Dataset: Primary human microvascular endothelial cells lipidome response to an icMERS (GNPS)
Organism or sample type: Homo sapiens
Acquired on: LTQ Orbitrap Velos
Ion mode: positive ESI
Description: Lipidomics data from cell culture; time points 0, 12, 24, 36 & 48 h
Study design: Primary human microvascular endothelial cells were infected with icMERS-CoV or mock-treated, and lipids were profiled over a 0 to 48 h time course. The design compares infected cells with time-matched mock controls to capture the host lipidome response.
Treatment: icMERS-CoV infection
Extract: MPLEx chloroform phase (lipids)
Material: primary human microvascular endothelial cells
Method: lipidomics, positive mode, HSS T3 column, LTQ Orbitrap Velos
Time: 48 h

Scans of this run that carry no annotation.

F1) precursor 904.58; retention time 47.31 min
++++ (60-100%) | 551.3568 / 886.6873 / 887.6748
+++ (25-60%) | 772.7651 / 817.6556 / 869.8632
++ (5-25%) | 286.9457 / 644.6552 / 892.3362 / 895.5387

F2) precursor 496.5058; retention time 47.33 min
++++ (60-100%) | 479.4189
+++ (25-60%) | 478.4637
++ (5-25%) | 436.4124 / 440.3411 / 451.4623
+ (0-5%) | 438.3832

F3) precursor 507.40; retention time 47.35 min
++++ (60-100%) | 489.5241
+++ (25-60%) | 462.3960
++ (5-25%) | 451.2696 / 461.4883 / 490.5919
+ (0-5%) | 449.5122

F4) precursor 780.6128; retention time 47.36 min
++++ (60-100%) | 227.1995 / 255.2307
++ (5-25%) | 184.0725 / 199.1684 / 283.2619

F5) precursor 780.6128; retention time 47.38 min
++++ (60-100%) | 227.1714 / 255.2017
++ (5-25%) | 184.0880 / 199.2101 / 283.2483 / 639.5317 / 762.6915 / 763.6027

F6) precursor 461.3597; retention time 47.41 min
++++ (60-100%) | 141.1228 / 155.1375 / 289.0739 / 303.0746 / 307.1616 / 321.1774
+++ (25-60%) | 85.1098 / 99.0980
++ (5-25%) | 83.1087 / 149.0295

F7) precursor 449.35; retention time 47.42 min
++++ (60-100%) | 141.1352 / 142.1308 / 290.1720 / 291.2104 / 431.3978
+++ (25-60%) | 85.1035 / 99.0971 / 289.0925 / 309.2015
++ (5-25%) | 308.1904

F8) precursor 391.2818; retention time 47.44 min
++++ (60-100%) | 149.0269 / 279.1213
+++ (25-60%) | 113.0672
++ (5-25%) | 71.0532 / 166.9966 / 261.0164 / 373.3914

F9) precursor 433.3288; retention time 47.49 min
++++ (60-100%) | 127.0988 / 141.1354 / 275.1092 / 289.1322 / 415.4801
+++ (25-60%) | 149.0359 / 293.1657 / 307.2121
++ (5-25%) | 99.0998 / 375.4295

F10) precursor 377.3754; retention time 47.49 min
++++ (60-100%) | 377.3787
++ (5-25%) | 95.0848 / 97.1005 / 109.1005 / 111.1162 / 123.1162 / 125.0955 / 149.1319 / 167.1423 / 191.1787

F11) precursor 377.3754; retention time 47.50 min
++++ (60-100%) | 359.3739
+++ (25-60%) | 167.1608 / 191.2262
++ (5-25%) | 109.0931 / 111.1015 / 123.1211 / 125.1253 / 149.1418 / 177.1600 / 233.2475

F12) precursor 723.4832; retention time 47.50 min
++++ (60-100%) | 540.4723
+++ (25-60%) | 184.0725 / 664.4636
++ (5-25%) | 146.9813 / 185.0763 / 309.2779
+ (0-5%) | 109.1002 / 340.3184

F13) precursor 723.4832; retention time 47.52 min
++++ (60-100%) | 664.5311
+++ (25-60%) | 705.4732
++ (5-25%) | 340.3252 / 362.1702 / 363.3317 / 540.6061 / 647.5711 / 663.8257 / 665.5804 / 706.5189

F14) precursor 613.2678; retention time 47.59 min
++++ (60-100%) | 596.1836
+++ (25-60%) | 239.2263
++ (5-25%) | 339.9960 / 594.8266

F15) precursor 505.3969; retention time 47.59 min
++++ (60-100%) | 487.5089
++ (5-25%) | 445.5080 / 447.4547 / 449.3905 / 469.5226 / 488.4874 / 496.9190
+ (0-5%) | 341.3429 / 389.4774 / 431.5180

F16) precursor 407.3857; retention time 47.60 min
++++ (60-100%) | 109.1005 / 113.0590 / 123.1162
+++ (25-60%) | 95.0848 / 123.0798 / 127.0747 / 137.0954 / 137.1319 / 151.1473 / 155.1060

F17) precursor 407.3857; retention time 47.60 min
++++ (60-100%) | 389.3946
+++ (25-60%) | 267.2606 / 281.2673 / 323.3201
++ (5-25%) | 225.2041 / 239.2561 / 253.2243 / 295.2737 / 309.2948 / 361.4201

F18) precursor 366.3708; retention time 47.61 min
++++ (60-100%) | 366.3735
+++ (25-60%) | 95.0848 / 97.1004 / 109.1005 / 111.1162 / 114.0906 / 135.1163 / 149.1317 / 331.3344 / 349.3452

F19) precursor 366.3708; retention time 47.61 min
++++ (60-100%) | 349.4015
+++ (25-60%) | 331.3838
++ (5-25%) | 240.2271 / 254.2594 / 268.2787 / 282.2916 / 296.3243
+ (0-5%) | 226.2415 / 310.3505

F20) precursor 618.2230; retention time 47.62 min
++++ (60-100%) | 599.6379 / 600.6113
++ (5-25%) | 557.6787 / 559.7070 / 560.6339 / 561.5486 / 562.4243 / 582.5042 / 601.5315 / 609.3842

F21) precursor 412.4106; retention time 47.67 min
++++ (60-100%) | 394.4016
+++ (25-60%) | 338.3758 / 412.4156
++ (5-25%) | 109.1003 / 111.1165 / 123.1166 / 146.0808 / 301.1398 / 326.3409 / 382.4023

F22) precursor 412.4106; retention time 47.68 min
++++ (60-100%) | 377.4377 / 394.4746 / 395.4103
++ (5-25%) | 123.1343 / 146.1114 / 167.1324 / 352.3803 / 359.3877 / 366.4150 / 376.7683

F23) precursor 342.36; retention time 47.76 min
++++ (60-100%) | 282.3921

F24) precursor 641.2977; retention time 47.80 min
++++ (60-100%) | 529.3410 / 585.4034
++ (5-25%) | 328.3567 / 473.2798
+ (0-5%) | 227.1994

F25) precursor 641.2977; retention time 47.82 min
++++ (60-100%) | 585.3589
++ (5-25%) | 529.3400 / 623.5734 / 624.3730

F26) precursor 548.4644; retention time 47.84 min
++++ (60-100%) | 530.4618 / 531.4598
+++ (25-60%) | 493.2286
++ (5-25%) | 300.3031 / 308.3120 / 457.3711 / 473.4815 / 488.5303 / 490.5395 / 512.4713

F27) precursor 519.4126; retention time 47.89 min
++++ (60-100%) | 501.5131
+++ (25-60%) | 463.1981
++ (5-25%) | 151.1349 / 461.4573 / 474.5611 / 483.4683 / 500.9068 / 502.5286
+ (0-5%) | 407.3286 / 473.4875

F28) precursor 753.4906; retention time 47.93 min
++++ (60-100%) | 694.4825
+++ (25-60%) | 693.5733 / 735.6912 / 736.6217
++ (5-25%) | 379.3677 / 570.6085 / 674.6463 / 682.5746 / 706.6553 / 735.0580

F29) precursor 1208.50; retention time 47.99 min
++++ (60-100%) | 309.3345 / 1191.1055 / 1191.8927
+++ (25-60%) | 281.0243 / 785.8683 / 929.5830 / 996.9532 / 1134.5775 / 1172.4683 / 1175.5437

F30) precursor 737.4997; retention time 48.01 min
++++ (60-100%) | 227.1994 / 255.2307
+++ (25-60%) | 228.2030 / 256.2340
++ (5-25%) | 184.0726 / 199.1679 / 283.2617
+ (0-5%) | 284.2651

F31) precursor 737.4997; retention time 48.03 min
++++ (60-100%) | 227.1718 / 255.2365
+++ (25-60%) | 256.2362
++ (5-25%) | 228.1701 / 283.2714 / 475.2297 / 552.6264 / 661.5335 / 719.6638 / 720.6260

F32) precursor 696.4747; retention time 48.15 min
++++ (60-100%) | 528.2555 / 584.3186
+++ (25-60%) | 527.2505 / 536.2971 / 567.3201 / 592.3604 / 648.4200
++ (5-25%) | 511.2579 / 583.3145 / 640.3801

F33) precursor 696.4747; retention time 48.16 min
++++ (60-100%) | 679.4022
+++ (25-60%) | 648.4020
++ (5-25%) | 640.4165

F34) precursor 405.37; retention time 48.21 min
++++ (60-100%) | 293.2521
++ (5-25%) | 294.2034 / 387.3681

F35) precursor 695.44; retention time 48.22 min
++++ (60-100%) | 527.2521 / 583.3151
+++ (25-60%) | 184.0725 / 591.3555 / 639.3770 / 647.4188
++ (5-25%) | 185.0759 / 509.2415 / 535.2933 / 695.4400

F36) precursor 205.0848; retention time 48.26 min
++++ (60-100%) | 205.0854
+++ (25-60%) | 149.1326 / 177.0904
++ (5-25%) | 94.9708 / 135.0951 / 135.1165 / 149.0601 / 190.0548

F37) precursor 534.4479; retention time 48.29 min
++++ (60-100%) | 479.1931 / 516.4178
+++ (25-60%) | 517.3812
++ (5-25%) | 308.2430 / 328.2968 / 420.2433 / 434.4454 / 474.4893 / 476.4574 / 502.4741

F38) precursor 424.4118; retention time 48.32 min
++++ (60-100%) | 406.4120 / 407.3881
+++ (25-60%) | 369.1329
++ (5-25%) | 270.3393 / 365.4145 / 366.4288 / 368.3095 / 379.4092 / 382.4448 / 396.4070

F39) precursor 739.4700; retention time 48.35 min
++++ (60-100%) | 721.6609
+++ (25-60%) | 227.1393 / 228.2102 / 255.3229 / 256.2011 / 257.2198 / 309.1800 / 680.5781 / 683.3524 / 722.5260

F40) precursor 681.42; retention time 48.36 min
++++ (60-100%) | 513.2351
+++ (25-60%) | 537.2736 / 569.2974
++ (5-25%) | 481.2117 / 495.2663 / 535.2949 / 591.3573 / 593.3361 / 625.3611 / 647.4198

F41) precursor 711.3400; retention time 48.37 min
++++ (60-100%) | 528.4725 / 652.4644
++ (5-25%) | 146.9811 / 227.1996 / 311.2939 / 319.2968
+ (0-5%) | 109.1003

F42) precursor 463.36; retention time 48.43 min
++++ (60-100%) | 445.4568
+++ (25-60%) | 141.1451 / 291.1674
++ (5-25%) | 142.1187 / 155.1850 / 156.1537 / 290.1550 / 304.2072 / 305.2219 / 351.2141

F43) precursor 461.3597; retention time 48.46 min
++++ (60-100%) | 141.1324 / 289.0651 / 303.1364
+++ (25-60%) | 85.1023 / 99.1344 / 155.1457 / 307.1829
++ (5-25%) | 113.1093 / 148.9954 / 321.1773

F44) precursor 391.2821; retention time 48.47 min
++++ (60-100%) | 148.9752 / 279.1253
+++ (25-60%) | 113.0994
++ (5-25%) | 71.1008 / 167.0088 / 261.0225 / 335.1958 / 373.3323

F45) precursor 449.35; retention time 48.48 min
++++ (60-100%) | 141.1145 / 290.1775 / 291.1350 / 431.3961
+++ (25-60%) | 142.1421 / 289.1790 / 391.3745
++ (5-25%) | 143.1360 / 308.1932 / 309.1643

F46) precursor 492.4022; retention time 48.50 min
++++ (60-100%) | 447.3043
++ (5-25%) | 437.1878 / 474.4488

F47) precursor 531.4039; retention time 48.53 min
++++ (60-100%) | 345.2100 / 513.3687
+++ (25-60%) | 273.1766 / 291.1565
++ (5-25%) | 111.0811 / 167.1472 / 475.3156

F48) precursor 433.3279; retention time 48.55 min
++++ (60-100%) | 127.0577 / 141.1094 / 275.1475 / 289.1368 / 415.4069
+++ (25-60%) | 85.1114 / 293.2692 / 307.1754
++ (5-25%) | 99.1157 / 149.0014

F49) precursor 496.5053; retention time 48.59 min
++++ (60-100%) | 479.4619
+++ (25-60%) | 478.5603
++ (5-25%) | 440.2913
+ (0-5%) | 441.2332

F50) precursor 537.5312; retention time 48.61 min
++++ (60-100%) | 481.2171 / 519.5023
+++ (25-60%) | 490.4685 / 520.3741
++ (5-25%) | 425.0169 / 477.4946 / 482.1954 / 501.4599 / 521.2706
+ (0-5%) | 504.1223

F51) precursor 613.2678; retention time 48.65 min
++++ (60-100%) | 596.1729
+++ (25-60%) | 239.2189
++ (5-25%) | 340.0017

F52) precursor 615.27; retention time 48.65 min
++++ (60-100%) | 598.3335
+++ (25-60%) | 239.2487
++ (5-25%) | 240.2579 / 241.2998 / 340.0106 / 342.0465 / 597.5649
+ (0-5%) | 596.2364

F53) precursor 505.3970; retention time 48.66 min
++++ (60-100%) | 487.4679
+++ (25-60%) | 449.4037
++ (5-25%) | 445.4119 / 447.5157 / 448.3712 / 469.5514 / 486.6694 / 488.5779
+ (0-5%) | 393.3913 / 473.5018

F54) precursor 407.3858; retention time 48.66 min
++++ (60-100%) | 109.1006 / 113.0590 / 123.1162 / 137.1319 / 151.1475
+++ (25-60%) | 95.0848 / 97.1004 / 127.0747 / 137.0955 / 155.1060

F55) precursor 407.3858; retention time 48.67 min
++++ (60-100%) | 389.3445
+++ (25-60%) | 267.2165 / 281.2372 / 295.2103 / 323.2484
++ (5-25%) | 225.1820 / 239.1876 / 253.2213 / 309.2456 / 361.3695

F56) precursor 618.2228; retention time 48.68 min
++++ (60-100%) | 599.5652 / 600.5754
++ (5-25%) | 531.4930 / 558.5639 / 559.6182 / 560.5224 / 561.6510 / 562.4750 / 571.6095 / 601.5012

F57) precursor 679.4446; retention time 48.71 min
++++ (60-100%) | 511.2585 / 567.3211
+++ (25-60%) | 495.2634
++ (5-25%) | 340.3556 / 439.2008 / 455.1963 / 493.2482 / 549.3101 / 551.3261 / 623.3836

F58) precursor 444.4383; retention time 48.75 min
++++ (60-100%) | 115.0500
++ (5-25%) | 97.1060 / 99.1350 / 125.1250 / 191.1676 / 192.2392 / 387.9821 / 409.3390 / 426.4630 / 427.3673

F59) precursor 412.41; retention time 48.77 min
++++ (60-100%) | 394.4127
+++ (25-60%) | 377.3519 / 395.3843 / 412.4087
++ (5-25%) | 301.1704 / 338.3918 / 352.3661 / 356.4161 / 366.3976
+ (0-5%) | 167.1562

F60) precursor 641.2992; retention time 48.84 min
++++ (60-100%) | 529.3412 / 585.4027
++ (5-25%) | 109.1012 / 473.2803
+ (0-5%) | 123.0782 / 391.4182 / 499.5274

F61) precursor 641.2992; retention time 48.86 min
++++ (60-100%) | 585.3388
+++ (25-60%) | 623.5459
++ (5-25%) | 267.2534 / 529.4829 / 586.0313 / 596.4572 / 622.7819 / 624.3340
+ (0-5%) | 583.5659

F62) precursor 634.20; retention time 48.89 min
++++ (60-100%) | 616.6276 / 617.4954
+++ (25-60%) | 377.3264 / 574.5170 / 578.5385 / 615.6415
++ (5-25%) | 227.2659 / 521.3407 / 575.7211 / 576.6935

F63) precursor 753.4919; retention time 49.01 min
++++ (60-100%) | 693.5232 / 694.5049
++ (5-25%) | 569.5803 / 570.4938 / 695.6064 / 706.5389 / 718.2751 / 735.0735 / 735.8022 / 736.5640

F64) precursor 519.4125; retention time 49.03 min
++++ (60-100%) | 501.4753
++ (5-25%) | 459.4536 / 461.4099 / 463.3476 / 473.4618 / 483.5150 / 502.4371
+ (0-5%) | 151.1600 / 477.4331

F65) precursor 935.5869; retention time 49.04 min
++++ (60-100%) | 283.0173
+++ (25-60%) | 309.2766
++ (5-25%) | 95.0845 / 184.0739 / 281.2461 / 283.2637 / 286.9891 / 364.7550 / 653.5522 / 675.5274

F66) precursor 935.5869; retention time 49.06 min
++++ (60-100%) | 906.1196
+++ (25-60%) | 283.1788 / 675.5988
++ (5-25%) | 227.2620 / 255.2546 / 630.6779 / 653.5884 / 676.6680 / 917.7826 / 918.8942

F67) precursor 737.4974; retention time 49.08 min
++++ (60-100%) | 552.6804 / 661.5138 / 719.7678
+++ (25-60%) | 283.3135 / 483.4836 / 596.5046 / 677.8773 / 678.6441 / 679.5984 / 725.4974

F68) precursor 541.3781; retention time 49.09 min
++++ (60-100%) | 485.3155
++ (5-25%) | 429.2535 / 541.3776

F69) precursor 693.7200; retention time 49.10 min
++++ (60-100%) | 184.0724
++ (5-25%) | 185.0760 / 227.1995 / 228.2029 / 255.2307 / 256.2341 / 354.3713

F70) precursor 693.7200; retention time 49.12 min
++++ (60-100%) | 354.3650
++ (5-25%) | 184.0454 / 255.3101 / 340.3687
+ (0-5%) | 227.1678 / 256.2011 / 675.5744

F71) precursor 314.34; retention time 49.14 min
++++ (60-100%) | 296.3382
+++ (25-60%) | 283.2846
++ (5-25%) | 297.3191

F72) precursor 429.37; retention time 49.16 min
++++ (60-100%) | 201.1118
+++ (25-60%) | 341.0396
++ (5-25%) | 173.0940 / 202.1969 / 219.1415 / 342.0402 / 372.4385 / 373.2303 / 411.4327 / 412.4549

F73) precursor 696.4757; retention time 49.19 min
++++ (60-100%) | 528.2561 / 584.3193 / 640.3810
+++ (25-60%) | 472.1935 / 536.2971 / 567.3209 / 592.3602 / 648.4225
++ (5-25%) | 527.2527 / 583.3187

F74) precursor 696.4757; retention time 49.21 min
++++ (60-100%) | 679.4484
+++ (25-60%) | 640.3806 / 648.4177
++ (5-25%) | 678.7585
+ (0-5%) | 639.4340

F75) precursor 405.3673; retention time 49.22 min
++++ (60-100%) | 293.2462
++ (5-25%) | 294.2929 / 387.4287

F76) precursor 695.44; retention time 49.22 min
++++ (60-100%) | 583.3157 / 639.3779
+++ (25-60%) | 527.2528 / 695.4403
++ (5-25%) | 184.0725 / 363.1699 / 471.1911 / 535.2941 / 591.3568 / 647.4196

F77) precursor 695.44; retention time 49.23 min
++++ (60-100%) | 639.4406 / 647.4822
++ (5-25%) | 583.3678 / 621.5200 / 677.4912

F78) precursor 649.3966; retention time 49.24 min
++++ (60-100%) | 481.2107 / 537.2717
+++ (25-60%) | 425.1488
++ (5-25%) | 536.2993 / 592.3604 / 593.3658
+ (0-5%) | 369.0869

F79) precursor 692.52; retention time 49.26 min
++++ (60-100%) | 184.0725
++ (5-25%) | 227.1997 / 255.2309

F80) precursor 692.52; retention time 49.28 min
++++ (60-100%) | 184.0244
+++ (25-60%) | 227.1643 / 255.2250
++ (5-25%) | 674.5144 / 675.5234

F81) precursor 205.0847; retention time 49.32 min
++++ (60-100%) | 121.1009 / 163.1689 / 205.0845
+++ (25-60%) | 100.8519

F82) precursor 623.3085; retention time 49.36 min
++++ (60-100%) | 567.3201
+++ (25-60%) | 321.9821 / 606.1371
++ (5-25%) | 267.2104 / 511.2539 / 604.4863
+ (0-5%) | 551.3290

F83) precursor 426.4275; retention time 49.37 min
++++ (60-100%) | 396.4180
+++ (25-60%) | 426.4299
++ (5-25%) | 114.0908 / 202.1067 / 326.2677 / 366.3713 / 368.3518 / 370.0906 / 378.4077 / 408.4173

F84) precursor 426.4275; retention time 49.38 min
++++ (60-100%) | 408.4778 / 409.4045
+++ (25-60%) | 366.4137 / 396.4362
++ (5-25%) | 370.2661 / 378.4619 / 380.3963 / 391.4112
+ (0-5%) | 368.3536

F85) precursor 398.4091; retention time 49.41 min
++++ (60-100%) | 370.4030 / 380.3874
++ (5-25%) | 296.3296 / 300.3244 / 326.3765 / 338.3760 / 354.3716 / 368.3871
+ (0-5%) | 298.3090 / 352.3919

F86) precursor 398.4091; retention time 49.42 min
++++ (60-100%) | 398.4062
+++ (25-60%) | 370.3617 / 380.3942
++ (5-25%) | 299.2051 / 354.3489 / 368.3605 / 381.3445
+ (0-5%) | 327.2475 / 342.3039 / 356.3471

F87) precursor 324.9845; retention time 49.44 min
++++ (60-100%) | 307.3231
+++ (25-60%) | 289.2507
++ (5-25%) | 123.1395 / 225.1936 / 267.2785 / 279.0679 / 280.1498 / 283.2236 / 293.2411 / 306.2349

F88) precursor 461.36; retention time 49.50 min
++++ (60-100%) | 141.1218 / 289.1156 / 303.1362
+++ (25-60%) | 99.1199 / 155.1047 / 307.2703
++ (5-25%) | 149.0891 / 321.3169 / 443.4389

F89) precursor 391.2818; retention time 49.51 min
++++ (60-100%) | 148.9785 / 279.1433
+++ (25-60%) | 113.0964 / 373.3054
++ (5-25%) | 167.0028 / 261.0206 / 335.2029

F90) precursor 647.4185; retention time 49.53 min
++++ (60-100%) | 591.3653
++ (5-25%) | 479.2343 / 535.3071 / 629.5981

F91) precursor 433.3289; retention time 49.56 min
++++ (60-100%) | 127.1026 / 141.1183 / 275.1398 / 289.0805 / 415.4298
+++ (25-60%) | 85.0846 / 149.0425 / 293.1518 / 307.2039 / 345.0385

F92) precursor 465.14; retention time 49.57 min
++++ (60-100%) | 447.9681
++ (5-25%) | 409.4592

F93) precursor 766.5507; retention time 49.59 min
++++ (60-100%) | 184.0725
+++ (25-60%) | 605.3738 / 661.4363
++ (5-25%) | 155.0097 / 211.0359 / 549.3073 / 567.3237 / 623.3772 / 625.5145 / 647.4194

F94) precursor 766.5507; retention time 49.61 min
++++ (60-100%) | 679.4639
+++ (25-60%) | 625.6202 / 748.5483 / 749.5728
++ (5-25%) | 375.2648 / 403.3040 / 581.6594 / 647.5122 / 678.7708 / 720.5112

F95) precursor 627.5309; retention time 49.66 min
++++ (60-100%) | 341.3150
++ (5-25%) | 269.3164 / 314.3325 / 339.2646 / 571.3738 / 609.5782 / 610.4066

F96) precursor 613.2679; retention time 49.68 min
++++ (60-100%) | 596.0978
+++ (25-60%) | 239.2215
++ (5-25%) | 340.0542 / 594.7333

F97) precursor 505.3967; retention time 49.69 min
++++ (60-100%) | 487.5281
+++ (25-60%) | 449.4522
++ (5-25%) | 123.0774 / 431.4832 / 445.5404 / 447.4262 / 448.4651 / 469.6682
+ (0-5%) | 393.3878 / 461.5215

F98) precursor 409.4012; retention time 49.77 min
++++ (60-100%) | 391.4056
++ (5-25%) | 269.2645 / 283.3296 / 297.3103 / 311.2377 / 325.3772 / 353.4296 / 367.2361 / 373.4025 / 392.4468

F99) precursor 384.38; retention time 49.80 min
++++ (60-100%) | 384.3839
++ (5-25%) | 354.3719
+ (0-5%) | 212.2369 / 247.2411 / 248.2450 / 326.3763 / 327.0768 / 328.0801 / 328.3211 / 366.3719

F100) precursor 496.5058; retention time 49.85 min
++++ (60-100%) | 479.4466 / 496.5081
+++ (25-60%) | 440.2387 / 478.5181
++ (5-25%) | 439.1432 / 441.2422
+ (0-5%) | 436.4616

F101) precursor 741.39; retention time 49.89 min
++++ (60-100%) | 184.0724
+++ (25-60%) | 584.3197 / 640.3807
++ (5-25%) | 155.0099 / 185.0758 / 528.2563 / 536.2990 / 583.3154 / 592.3603 / 648.4216

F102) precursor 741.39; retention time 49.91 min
++++ (60-100%) | 696.4924 / 724.3744
++ (5-25%) | 640.3726 / 648.4326 / 681.5286 / 682.4943 / 695.6738 / 723.7360
+ (0-5%) | 184.1159 / 678.3538

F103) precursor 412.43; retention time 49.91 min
++++ (60-100%) | 394.4025
+++ (25-60%) | 300.3250
++ (5-25%) | 301.1404 / 310.3085 / 338.3407 / 356.3877 / 370.4025
+ (0-5%) | 142.1225 / 282.3143 / 351.3604

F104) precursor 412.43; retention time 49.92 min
++++ (60-100%) | 394.4346
++ (5-25%) | 300.3384 / 356.4214 / 395.4409
+ (0-5%) | 301.1975

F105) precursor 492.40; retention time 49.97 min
++++ (60-100%) | 437.1561 / 447.3110
+++ (25-60%) | 474.4555
++ (5-25%) | 475.3763
+ (0-5%) | 434.4676

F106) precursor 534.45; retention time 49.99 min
++++ (60-100%) | 479.2972 / 516.5296
++ (5-25%) | 347.2486 / 474.4835 / 476.5170 / 478.3610 / 488.7057 / 498.5984 / 515.8778 / 517.5413

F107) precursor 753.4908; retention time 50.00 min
++++ (60-100%) | 184.0726 / 649.4262
++ (5-25%) | 146.9813 / 151.8281 / 569.4550 / 570.4557 / 647.4185 / 648.4240
+ (0-5%) | 546.5445 / 677.4866

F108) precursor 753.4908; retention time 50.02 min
++++ (60-100%) | 707.5141
+++ (25-60%) | 693.5199 / 694.5244
++ (5-25%) | 184.0696 / 648.5308 / 649.4528 / 680.5813 / 695.5721 / 706.5735 / 735.6795

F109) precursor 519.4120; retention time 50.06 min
++++ (60-100%) | 501.5048
++ (5-25%) | 355.3912 / 461.2935 / 463.4174 / 483.4697 / 502.4430

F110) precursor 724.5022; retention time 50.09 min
++++ (60-100%) | 567.3204 / 623.3826
+++ (25-60%) | 511.2580 / 605.3721 / 661.4346
++ (5-25%) | 495.2629 / 549.3099 / 551.3260 / 633.4030 / 679.4446

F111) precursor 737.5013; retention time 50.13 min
++++ (60-100%) | 552.5017 / 679.5500
+++ (25-60%) | 678.5793 / 719.6893
++ (5-25%) | 184.0914 / 635.4678 / 661.2075 / 675.1671 / 705.7473 / 720.6190

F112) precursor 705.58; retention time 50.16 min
++++ (60-100%) | 184.0863
+++ (25-60%) | 185.0591
++ (5-25%) | 186.0496 / 687.6627
+ (0-5%) | 686.6237

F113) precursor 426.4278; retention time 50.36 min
++++ (60-100%) | 396.4177
+++ (25-60%) | 384.3822 / 426.4288
++ (5-25%) | 378.4067 / 408.4174

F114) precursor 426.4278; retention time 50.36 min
++++ (60-100%) | 409.4070
+++ (25-60%) | 384.3943 / 396.4519 / 408.4364
+ (0-5%) | 391.4436

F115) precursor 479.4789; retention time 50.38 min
++++ (60-100%) | 423.2787 / 461.5201
+++ (25-60%) | 109.1042 / 111.1037 / 123.1098 / 125.1387 / 151.1494 / 165.1652 / 193.1928 / 443.4538

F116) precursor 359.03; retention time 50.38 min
++++ (60-100%) | 163.1472 / 191.1792
+++ (25-60%) | 91.0536 / 121.0999 / 123.1164 / 135.1163 / 251.0443 / 265.0225 / 293.2419 / 305.2632

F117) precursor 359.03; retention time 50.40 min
++++ (60-100%) | 191.1984 / 341.3060
+++ (25-60%) | 149.1057 / 177.2283 / 275.2821 / 302.2832
++ (5-25%) | 109.1507 / 205.2251 / 289.3512 / 303.2813

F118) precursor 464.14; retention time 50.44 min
++++ (60-100%) | 343.0137 / 361.0243
+++ (25-60%) | 351.3209 / 431.0859
++ (5-25%) | 149.0433 / 239.1984 / 331.2960 / 341.0158 / 359.0245 / 360.0270
